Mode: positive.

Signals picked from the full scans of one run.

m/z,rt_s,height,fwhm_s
1626.352,292,1.6e1,2
793.197,293,5.6e1,4
785.192,293,4.2e1,4
648.084,293,3.1e1,5
770.216,293,4.5e1,6
649.098,293,2.6e1,4
787.195,294,1.9e1,4
261.078,294,1.8e1,3
624.279,295,3.7e1,6
641.191,296,1.7e1,5
469.044,296,1.7e1,5
102.095,296,2.3e1,25
517.166,297,3.3e1,4
111.021,297,3.8e1,11
596.163,298,3.3e1,5
700.184,299,4.1e1,5
130.968,299,2.4e1,5
594.258,300,4.1e1,5
534.216,300,1.7e1,3
158.007,300,1.3e1,7
100.511,301,9.8e0,14
594.274,301,5.7e1,9
189.096,301,5.5e1,4
565.162,301,2.6e1,8
209.156,302,4.9e1,3
738.100,303,2.1e1,3
656.209,303,3.3e1,6
112.018,303,1.0e1,4
559.168,305,2.7e1,4
145.055,306,2.7e1,4
425.207,306,3.9e1,2
463.160,306,3.9e1,3
308.110,307,1.4e1,4
369.089,307,9.1e0,4
594.267,307,4.5e1,11
128.956,307,3.3e1,13
358.279,307,2.5e1,3
201.017,307,1.3e1,5
351.073,308,3.3e1,4
787.210,309,5.4e1,4
393.206,309,4.6e1,4
875.256,309,1.9e1,5
185.986,311,1.0e1,3
336.194,311,2.2e1,2
315.237,312,2.9e1,3
537.263,312,1.5e1,5
323.127,312,1.0e1,4
128.953,313,2.6e1,5
741.194,313,3.2e1,3
579.144,313,2.2e1,5
768.389,313,1.5e1,3
744.250,313,1.3e1,4
550.244,314,3.1e1,8
209.160,314,2.1e1,3
452.019,314,1.6e1,3
112.021,314,1.3e1,6
761.265,314,3.5e1,4
123.046,314,3.0e1,3
786.209,314,1.3e1,4
130.968,315,3.0e1,8
105.037,315,2.3e1,4
875.223,315,2.7e1,5
891.186,316,5.4e1,3
111.021,316,3.7e1,15
128.957,316,3.6e1,11
182.993,316,1.8e1,11
1352.302,316,3.2e1,3
110.016,316,1.4e1,4
898.140,317,1.4e1,5
1241.384,317,3.9e1,4
1532.282,317,3.0e1,3
748.242,317,1.0e1,4
525.126,318,5.0e1,5
592.058,318,4.7e1,4
469.046,318,3.3e1,6
633.078,318,2.2e1,4
1501.310,318,1.6e1,3
523.270,318,1.6e1,4
537.256,318,8.7e0,4
496.487,319,2.1e1,3
1009.214,319,1.7e1,4
957.254,319,1.7e1,3
636.043,319,1.3e1,5
186.958,319,1.7e1,7
112.018,319,1.3e1,11
507.108,320,2.1e1,3
201.012,320,1.5e1,4
127.039,320,9.4e0,3
351.076,321,4.3e1,4
133.105,321,1.5e1,4
776.177,321,1.2e1,4
803.227,321,9.1e0,4
846.209,321,3.3e1,3
266.066,321,3.2e1,3
149.135,321,2.5e1,4
284.074,321,2.0e1,3
465.236,321,1.7e1,5
102.096,322,1.9e1,7
135.117,322,1.0e1,3
111.019,322,3.5e1,6
521.244,324,1.6e1,6
112.021,325,1.7e1,3
186.971,325,1.5e1,4
115.965,326,1.1e1,6
775.209,326,3.6e1,4
110.022,326,1.6e1,8
685.181,327,2.1e1,4
112.015,327,1.3e1,7
283.152,328,2.9e1,4
112.962,328,1.0e1,6
175.154,329,3.6e1,4
112.020,330,1.6e1,5
201.008,330,1.5e1,3
1229.346,330,1.4e1,3
759.219,331,5.5e1,5
771.219,331,5.2e1,3
128.955,331,3.6e1,10
209.116,331,1.8e1,3
514.135,331,2.7e1,3
693.216,331,1.5e1,6
287.114,331,1.2e1,3
517.177,332,3.4e1,4
737.212,332,1.7e1,2
672.205,333,2.3e1,3
802.221,333,3.6e1,5
111.985,333,1.2e1,6
835.269,334,5.8e1,3
715.194,334,4.2e1,5
595.296,334,3.9e1,4
666.225,334,2.5e1,4
182.983,334,1.8e1,6
186.965,334,1.7e1,6
317.255,334,4.9e1,3
271.198,334,2.7e1,4
597.171,334,1.6e1,5
110.023,336,1.3e1,10
787.262,337,2.1e1,3
100.511,337,9.8e0,3
185.987,337,1.1e1,4
155.004,338,2.7e1,8
102.094,338,2.0e1,7
563.298,338,4.2e1,5
128.953,338,3.6e1,6
722.236,338,1.2e1,3
771.247,339,4.9e1,4
115.966,339,1.1e1,5
794.332,339,9.4e0,4
130.969,339,3.9e1,27
209.085,340,1.2e1,5
112.022,341,1.7e1,4
331.090,342,1.7e1,4
110.018,342,1.1e1,5
515.257,342,4.6e1,4
130.972,342,3.2e1,7
423.179,342,2.7e1,3
494.140,342,2.1e1,7
677.378,343,2.3e1,4
185.983,344,9.1e0,6
229.151,345,9.1e0,5
916.468,345,1.3e1,2
159.971,346,1.1e1,4
595.291,347,2.8e1,3
155.006,347,2.4e1,5
113.968,348,5.7e1,64
433.251,348,2.4e1,5
660.178,348,1.1e1,3
183.001,348,1.0e1,3
659.158,349,2.7e1,4
468.244,349,5.6e1,5
759.213,349,3.5e1,4
219.105,350,5.0e1,4
186.961,350,2.6e1,5
831.205,350,2.3e1,4
719.216,351,2.5e1,5
720.237,351,1.4e1,5
227.032,351,2.6e1,3
1123.529,352,2.0e1,4
155.007,352,2.1e1,4
139.042,353,5.8e1,5
112.017,353,2.1e1,6
213.150,353,1.1e1,4
775.209,353,4.1e1,4
831.236,354,2.3e1,4
330.997,354,1.1e1,3
1213.782,354,9.1e0,4
689.212,355,3.7e1,6
829.267,356,1.3e1,3
341.141,357,2.8e1,6
155.003,357,2.2e1,3
130.970,357,3.7e1,17
143.963,357,9.6e0,4
688.186,358,1.2e1,4
1464.047,359,2.3e1,3
110.020,359,1.5e1,17
114.976,360,1.0e1,4
158.002,360,1.0e1,8
282.063,361,2.1e1,4
807.346,361,1.3e1,3
142.972,361,1.1e1,5
1310.204,362,1.5e1,4
